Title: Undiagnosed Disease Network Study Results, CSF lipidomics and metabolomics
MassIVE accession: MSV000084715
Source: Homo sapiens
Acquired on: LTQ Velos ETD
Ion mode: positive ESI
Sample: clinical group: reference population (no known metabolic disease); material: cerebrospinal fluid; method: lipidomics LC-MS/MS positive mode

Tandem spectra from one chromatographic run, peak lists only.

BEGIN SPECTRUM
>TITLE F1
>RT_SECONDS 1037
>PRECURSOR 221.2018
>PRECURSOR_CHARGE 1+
125.1123 | 4;
161.1873 | 25;
162.0370 | 9;
165.1304 | 15;
173.1063 | 5;
175.1716 | 10;
179.1754 | 20;
189.0845 | 7;
203.1368 | 100;
204.1709 | 29
END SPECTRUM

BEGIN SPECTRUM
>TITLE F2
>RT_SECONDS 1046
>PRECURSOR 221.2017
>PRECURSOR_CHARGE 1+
111.1352 | 4;
113.0614 | 5;
119.0461 | 4;
161.1729 | 17;
163.1530 | 6;
179.1847 | 15;
193.2346 | 13;
203.1626 | 100;
204.1487 | 7
END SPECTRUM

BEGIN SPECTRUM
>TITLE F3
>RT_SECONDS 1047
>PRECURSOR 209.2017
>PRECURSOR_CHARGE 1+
100.1096 | 21;
124.1430 | 15;
125.1367 | 5;
139.0993 | 21;
149.1607 | 50;
151.1303 | 14;
152.1399 | 44;
153.1595 | 19;
163.2031 | 9;
166.1172 | 10;
167.1307 | 48;
177.2062 | 6;
182.1972 | 70;
191.1350 | 100;
192.2107 | 21
END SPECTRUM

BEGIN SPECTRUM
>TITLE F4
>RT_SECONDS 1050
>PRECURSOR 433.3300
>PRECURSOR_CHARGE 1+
85.0843 | 35;
99.1044 | 19;
127.0970 | 77;
141.1279 | 75;
149.0010 | 18;
167.1125 | 5;
274.3224 | 6;
275.1540 | 91;
289.1009 | 100;
293.2975 | 17;
307.2012 | 16;
320.9392 | 10;
322.9826 | 6;
345.3174 | 5;
371.3582 | 5;
373.1007 | 8;
415.3247 | 31;
416.2383 | 25
END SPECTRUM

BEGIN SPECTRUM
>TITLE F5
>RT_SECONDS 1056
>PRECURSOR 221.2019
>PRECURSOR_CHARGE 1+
109.0577 | 11;
112.9777 | 8;
121.1354 | 4;
123.1299 | 5;
125.1280 | 9;
136.1219 | 7;
147.1069 | 5;
149.1912 | 6;
161.1103 | 21;
163.1680 | 8;
165.1627 | 10;
185.2098 | 5;
192.9956 | 15;
203.1553 | 100;
204.2081 | 15
END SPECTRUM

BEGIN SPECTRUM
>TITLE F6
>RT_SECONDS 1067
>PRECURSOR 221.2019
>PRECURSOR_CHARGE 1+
113.1298 | 1;
123.1099 | 1;
125.1210 | 1;
137.1186 | 1;
158.9843 | 1;
161.1612 | 2;
162.0439 | 1;
163.0415 | 2;
165.1916 | 2;
173.2067 | 1;
177.0791 | 2;
179.1772 | 2;
180.1111 | 1;
193.2002 | 1;
203.1636 | 13;
204.1579 | 3;
221.2043 | 100
END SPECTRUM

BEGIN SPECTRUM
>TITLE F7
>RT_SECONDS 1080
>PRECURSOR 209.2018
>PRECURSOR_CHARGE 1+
111.1377 | 5;
113.1381 | 6;
121.0752 | 6;
124.1494 | 14;
125.1376 | 4;
149.0786 | 44;
151.1475 | 11;
152.1488 | 41;
153.1236 | 13;
163.1941 | 14;
166.1992 | 15;
167.0984 | 46;
177.1152 | 7;
182.1936 | 66;
191.0947 | 100;
192.2190 | 24
END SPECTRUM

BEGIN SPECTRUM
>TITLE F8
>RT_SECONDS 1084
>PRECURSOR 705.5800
184.0741 | 100;
185.0777 | 27;
186.0783 | 11
END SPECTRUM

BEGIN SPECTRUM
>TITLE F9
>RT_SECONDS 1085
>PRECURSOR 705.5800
184.0372 | 100;
185.0562 | 28;
186.0269 | 8;
686.6326 | 7;
687.5663 | 10
END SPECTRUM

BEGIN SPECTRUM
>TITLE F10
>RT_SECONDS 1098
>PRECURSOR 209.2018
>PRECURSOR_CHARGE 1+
100.0947 | 14;
113.1440 | 5;
123.1514 | 4;
124.1395 | 16;
135.1382 | 6;
139.1215 | 33;
149.0250 | 62;
151.1779 | 12;
153.1221 | 11;
163.1664 | 14;
182.2047 | 62;
191.0840 | 100;
192.2198 | 35
END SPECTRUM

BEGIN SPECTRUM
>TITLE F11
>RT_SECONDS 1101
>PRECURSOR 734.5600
184.0731 | 100;
185.0346 | 20;
186.0711 | 4;
685.2028 | 40
END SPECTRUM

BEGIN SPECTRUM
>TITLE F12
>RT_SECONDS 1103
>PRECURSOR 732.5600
184.0867 | 65;
237.0691 | 6;
682.5729 | 11;
683.2354 | 100
END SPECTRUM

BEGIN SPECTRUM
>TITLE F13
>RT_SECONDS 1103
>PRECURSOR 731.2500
184.0740 | 100;
185.0775 | 14;
237.0802 | 24;
238.0808 | 7
END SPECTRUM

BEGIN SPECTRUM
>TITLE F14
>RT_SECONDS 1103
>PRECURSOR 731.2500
184.0832 | 22;
237.0854 | 11;
681.2953 | 39;
682.2219 | 100
END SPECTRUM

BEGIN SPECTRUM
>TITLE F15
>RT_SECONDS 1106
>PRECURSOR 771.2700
122.1556 | 5;
162.9561 | 100;
182.9353 | 4;
184.0744 | 53;
189.8723 | 4;
224.8118 | 4;
250.0563 | 4;
286.7452 | 4;
329.9641 | 5;
334.0834 | 4;
454.5190 | 4;
549.4940 | 14;
711.4376 | 79;
712.4413 | 43;
762.5405 | 5
END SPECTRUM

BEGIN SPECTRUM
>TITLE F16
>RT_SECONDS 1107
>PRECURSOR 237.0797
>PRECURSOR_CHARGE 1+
56.0401 | 5;
104.0684 | 37;
123.1246 | 6;
127.1591 | 5;
135.1471 | 5;
152.1856 | 12;
153.1665 | 6;
159.0521 | 5;
167.2001 | 5;
177.1823 | 20;
180.1135 | 11;
191.1795 | 11;
193.1143 | 6;
194.1891 | 4;
195.1768 | 12;
201.2167 | 7;
207.2082 | 5;
209.0693 | 7;
219.2468 | 100;
220.2481 | 25
END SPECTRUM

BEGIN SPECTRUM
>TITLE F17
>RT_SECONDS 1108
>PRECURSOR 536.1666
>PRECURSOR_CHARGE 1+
147.0663 | 14;
149.0454 | 48;
167.0560 | 6;
221.0852 | 14;
223.0645 | 11;
281.0522 | 100;
299.0628 | 67;
326.9669 | 12;
341.0190 | 16;
344.9776 | 16;
359.0299 | 11;
415.0384 | 51
END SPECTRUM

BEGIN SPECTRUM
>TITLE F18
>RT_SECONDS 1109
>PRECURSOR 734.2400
184.0985 | 53;
185.0915 | 10;
684.4460 | 11;
685.2436 | 100
END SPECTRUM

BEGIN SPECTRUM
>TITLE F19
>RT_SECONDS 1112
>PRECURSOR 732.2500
184.0741 | 100;
237.0803 | 36;
238.0809 | 9;
239.0770 | 11
END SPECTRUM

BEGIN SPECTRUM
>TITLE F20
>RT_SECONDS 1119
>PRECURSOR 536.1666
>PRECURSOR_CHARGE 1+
147.0663 | 13;
149.0454 | 44;
167.0564 | 4;
221.0852 | 13;
223.0642 | 11;
281.0522 | 100;
299.0626 | 69;
326.9666 | 15;
341.0189 | 15;
344.9773 | 14;
359.0297 | 9;
415.0384 | 49
END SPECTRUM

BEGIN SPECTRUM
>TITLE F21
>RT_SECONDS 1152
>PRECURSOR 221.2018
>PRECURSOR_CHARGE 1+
109.1342 | 6;
124.9516 | 6;
133.0363 | 5;
137.0737 | 6;
150.1873 | 4;
162.0208 | 5;
163.1510 | 19;
164.1059 | 11;
165.1369 | 10;
175.0948 | 18;
177.1513 | 5;
179.1207 | 23;
203.1951 | 100;
204.1271 | 25
END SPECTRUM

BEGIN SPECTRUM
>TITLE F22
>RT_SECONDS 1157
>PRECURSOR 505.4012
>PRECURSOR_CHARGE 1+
179.2147 | 2;
239.2212 | 2;
253.1454 | 2;
283.1806 | 2;
297.1110 | 1;
302.9890 | 2;
317.8058 | 2;
321.2158 | 2;
347.2901 | 1;
357.2086 | 2;
365.4447 | 1;
373.2947 | 2;
387.4141 | 2;
407.2849 | 8;
408.2619 | 4;
417.2512 | 4;
419.2536 | 2;
421.0734 | 2;
429.2982 | 2;
431.2698 | 2;
445.2691 | 6;
446.3586 | 4;
447.2355 | 8;
449.4243 | 2;
459.2554 | 3;
462.2691 | 1;
463.2786 | 2;
469.3347 | 3;
470.3594 | 3;
473.4428 | 2;
483.0484 | 1;
487.3355 | 20;
488.2614 | 13;
496.7978 | 30;
497.4984 | 12;
505.4065 | 100
END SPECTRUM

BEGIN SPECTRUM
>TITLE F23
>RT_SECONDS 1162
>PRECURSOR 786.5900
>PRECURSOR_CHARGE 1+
184.0416 | 100;
185.0378 | 27;
186.0571 | 9;
727.5092 | 6
END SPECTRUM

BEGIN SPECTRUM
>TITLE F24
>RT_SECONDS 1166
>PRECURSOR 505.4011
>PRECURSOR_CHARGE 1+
133.0803 | 3;
271.2024 | 3;
356.0074 | 2;
357.3614 | 3;
361.1813 | 5;
369.2037 | 3;
373.0936 | 3;
377.3084 | 3;
385.3179 | 3;
389.1408 | 3;
403.0261 | 4;
407.2960 | 3;
417.4809 | 3;
419.7987 | 4;
429.4111 | 3;
431.2346 | 5;
443.1698 | 5;
444.7076 | 6;
445.3261 | 9;
446.2408 | 6;
447.1918 | 12;
448.0302 | 3;
449.2839 | 3;
451.2756 | 3;
459.3016 | 3;
461.1990 | 5;
468.7156 | 3;
469.4360 | 6;
470.2279 | 3;
471.1969 | 4;
473.4938 | 3;
487.3333 | 29;
488.3174 | 17;
496.8574 | 31;
497.4774 | 15;
505.3937 | 100
END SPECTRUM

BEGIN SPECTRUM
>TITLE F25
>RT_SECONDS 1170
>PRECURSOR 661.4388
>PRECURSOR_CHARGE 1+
493.2518 | 24;
549.3147 | 83;
605.3776 | 100;
661.4394 | 49
END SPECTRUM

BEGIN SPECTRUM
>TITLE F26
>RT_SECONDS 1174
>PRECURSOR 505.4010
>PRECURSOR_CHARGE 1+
123.0471 | 6;
255.2761 | 4;
283.1426 | 5;
299.2129 | 6;
303.2524 | 5;
319.3877 | 5;
345.3104 | 5;
362.1554 | 6;
364.3224 | 10;
366.0985 | 4;
373.2847 | 8;
379.2451 | 4;
385.1460 | 6;
387.4077 | 5;
405.4899 | 7;
407.4637 | 5;
417.3417 | 6;
421.0369 | 10;
429.3752 | 5;
431.2081 | 11;
444.0779 | 4;
445.2285 | 24;
446.1390 | 8;
447.3212 | 21;
459.4576 | 4;
460.4524 | 6;
461.2987 | 11;
462.1989 | 5;
464.4309 | 5;
469.3518 | 10;
470.3809 | 7;
471.3684 | 4;
473.4528 | 4;
487.3901 | 69;
488.2780 | 35;
497.1786 | 100
END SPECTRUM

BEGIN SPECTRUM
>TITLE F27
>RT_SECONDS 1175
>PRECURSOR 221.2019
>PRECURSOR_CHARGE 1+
109.1303 | 5;
119.1424 | 7;
136.1418 | 6;
137.1210 | 4;
161.1301 | 26;
161.9549 | 6;
163.1307 | 20;
165.1759 | 8;
173.2241 | 6;
177.2000 | 9;
179.1167 | 13;
193.0982 | 19;
203.1721 | 100;
204.2459 | 22
END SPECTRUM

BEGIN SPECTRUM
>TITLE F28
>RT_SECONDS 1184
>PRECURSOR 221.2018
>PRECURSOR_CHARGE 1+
113.0566 | 1;
135.1700 | 1;
149.1840 | 1;
161.2060 | 3;
162.0469 | 2;
163.1408 | 2;
164.2041 | 1;
165.1409 | 2;
175.1221 | 2;
177.1397 | 1;
179.1432 | 3;
193.1147 | 2;
203.1531 | 10;
204.1882 | 2;
221.1990 | 100
END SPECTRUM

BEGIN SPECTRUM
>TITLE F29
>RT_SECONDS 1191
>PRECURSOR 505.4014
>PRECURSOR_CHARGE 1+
123.1035 | 3;
375.3111 | 3;
385.3965 | 4;
401.2541 | 4;
405.2232 | 4;
411.3663 | 4;
416.8739 | 6;
421.1012 | 6;
423.1676 | 3;
429.3580 | 4;
431.1736 | 4;
445.2397 | 15;
446.1054 | 3;
447.3220 | 14;
453.6531 | 2;
459.4044 | 4;
462.0114 | 4;
463.4102 | 3;
469.4036 | 4;
470.3880 | 3;
473.5416 | 3;
475.5491 | 3;
487.3581 | 33;
488.4193 | 21;
497.0265 | 55;
499.4216 | 3;
505.4058 | 100
END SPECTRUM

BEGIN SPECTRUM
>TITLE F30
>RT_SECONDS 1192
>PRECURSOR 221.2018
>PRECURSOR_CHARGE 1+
109.1340 | 9;
113.1128 | 8;
133.0938 | 4;
135.1237 | 5;
151.1291 | 5;
162.1144 | 4;
163.2032 | 16;
177.2023 | 8;
179.1788 | 10;
193.2422 | 15;
203.1328 | 100;
204.1757 | 12
END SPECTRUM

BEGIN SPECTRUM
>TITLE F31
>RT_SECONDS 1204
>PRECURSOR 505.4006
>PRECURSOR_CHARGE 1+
253.2345 | 5;
371.3143 | 5;
405.0972 | 4;
421.2802 | 4;
422.4587 | 4;
445.2620 | 20;
446.2220 | 5;
447.2382 | 21;
460.5260 | 5;
461.4120 | 4;
469.4763 | 6;
483.4641 | 5;
487.4039 | 67;
488.3820 | 45;
496.8610 | 100;
497.5819 | 28;
499.2140 | 8
END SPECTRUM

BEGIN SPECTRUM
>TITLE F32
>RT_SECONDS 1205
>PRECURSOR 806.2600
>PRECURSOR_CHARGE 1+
237.0802 | 100;
238.0808 | 28;
239.0767 | 28;
311.0988 | 5
END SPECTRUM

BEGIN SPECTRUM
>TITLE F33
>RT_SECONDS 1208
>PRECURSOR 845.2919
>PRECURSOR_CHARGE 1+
441.3360 | 7;
478.4633 | 52;
479.5109 | 27;
480.3159 | 7;
504.4339 | 100;
505.4470 | 20;
506.5772 | 15;
546.1895 | 16;
547.4964 | 6;
557.0417 | 14;
562.5049 | 12;
588.4655 | 32;
687.5439 | 6;
704.7609 | 11;
749.8036 | 6;
753.4727 | 7;
757.0527 | 23;
759.8295 | 18;
760.6724 | 12;
766.1621 | 6;
769.8142 | 7;
774.8060 | 36;
782.7217 | 18;
784.6957 | 65;
785.7429 | 68;
786.6725 | 16;
797.5509 | 11;
798.7712 | 11;
799.9624 | 10;
808.7966 | 8;
809.5953 | 12;
815.0455 | 23;
815.7804 | 9;
826.8597 | 7;
827.8005 | 10;
837.0938 | 10
END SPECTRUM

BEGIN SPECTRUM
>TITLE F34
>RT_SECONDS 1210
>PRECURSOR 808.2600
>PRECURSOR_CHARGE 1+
146.9825 | 4;
237.0801 | 100;
238.0806 | 47;
239.0765 | 67;
240.0771 | 12;
241.0732 | 6;
264.2703 | 7;
265.2727 | 4;
311.0990 | 5;
313.0957 | 4
END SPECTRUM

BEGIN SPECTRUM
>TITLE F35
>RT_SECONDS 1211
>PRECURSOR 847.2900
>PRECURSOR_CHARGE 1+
184.2371 | 11;
281.2389 | 11;
345.6888 | 11;
419.3020 | 10;
452.4923 | 8;
457.1974 | 8;
478.9796 | 31;
495.8753 | 8;
504.5302 | 25;
505.3524 | 37;
506.4016 | 9;
549.3605 | 19;
659.8584 | 7;
717.6314 | 7;
719.1642 | 34;
743.4932 | 6;
753.4651 | 11;
761.7814 | 20;
762.6351 | 5;
772.6187 | 6;
775.7397 | 55;
776.7784 | 8;
782.8008 | 14;
783.6962 | 15;
786.7152 | 9;
787.5765 | 100;
789.2563 | 7;
798.6678 | 10;
806.7424 | 10;
808.6740 | 9;
812.8679 | 7;
817.0997 | 26;
817.7104 | 7;
829.5521 | 27;
839.0397 | 6;
841.6201 | 17
END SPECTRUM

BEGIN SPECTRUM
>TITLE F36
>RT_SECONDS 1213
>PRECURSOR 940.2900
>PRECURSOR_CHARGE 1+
341.0534 | 4;
355.0201 | 15;
356.0659 | 12;
357.0412 | 8;
371.1930 | 8;
429.1052 | 24;
430.0822 | 17;
431.0781 | 25;
504.2786 | 5;
505.0865 | 6;
782.6476 | 30;
858.6390 | 18;
866.6370 | 10;
890.0575 | 15;
891.1833 | 100;
905.2158 | 28
END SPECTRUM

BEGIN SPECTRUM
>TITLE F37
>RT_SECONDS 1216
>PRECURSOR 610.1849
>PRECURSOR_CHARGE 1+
147.0662 | 5;
149.0454 | 18;
221.0852 | 36;
239.0959 | 10;
266.9999 | 15;
281.0523 | 23;
285.0108 | 28;
299.0628 | 15;
344.9778 | 5;
355.0712 | 100;
400.9860 | 18;
415.0384 | 10;
418.9967 | 5
END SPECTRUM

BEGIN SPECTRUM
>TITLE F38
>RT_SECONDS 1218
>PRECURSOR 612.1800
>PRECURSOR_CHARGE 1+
147.0663 | 5;
149.0455 | 19;
221.0851 | 34;
222.0857 | 11;
223.0817 | 13;
239.0957 | 8;
241.0924 | 5;
267.0006 | 8;
268.9966 | 7;
281.0522 | 16;
282.0530 | 7;
283.0494 | 14;
285.0107 | 19;
286.0111 | 7;
287.0078 | 14;
299.0638 | 12;
300.0635 | 5;
301.0601 | 10;
355.0712 | 58;
356.0719 | 35;
357.0690 | 100;
400.9853 | 6;
401.9861 | 5;
402.9839 | 17;
417.0360 | 11;
420.9947 | 5
END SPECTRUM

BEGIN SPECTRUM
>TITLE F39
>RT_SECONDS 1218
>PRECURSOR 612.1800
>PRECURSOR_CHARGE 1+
281.1505 | 4;
283.0774 | 4;
355.1262 | 57;
356.1234 | 39;
357.1123 | 100;
373.1259 | 5;
579.2190 | 10;
595.2710 | 8
END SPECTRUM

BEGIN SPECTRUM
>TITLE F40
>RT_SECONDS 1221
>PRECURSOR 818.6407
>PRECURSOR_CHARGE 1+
478.4934 | 13;
504.3674 | 71;
633.6600 | 23;
636.6143 | 4;
676.7016 | 7;
677.6592 | 90;
690.8872 | 7;
733.2554 | 4;
737.7006 | 5;
758.5830 | 7;
759.8489 | 29;
760.7392 | 100;
774.7318 | 6;
775.6890 | 15;
782.7887 | 7;
783.6545 | 9;
799.7719 | 5;
800.8018 | 14;
801.7106 | 25;
809.3671 | 4;
810.4225 | 4
END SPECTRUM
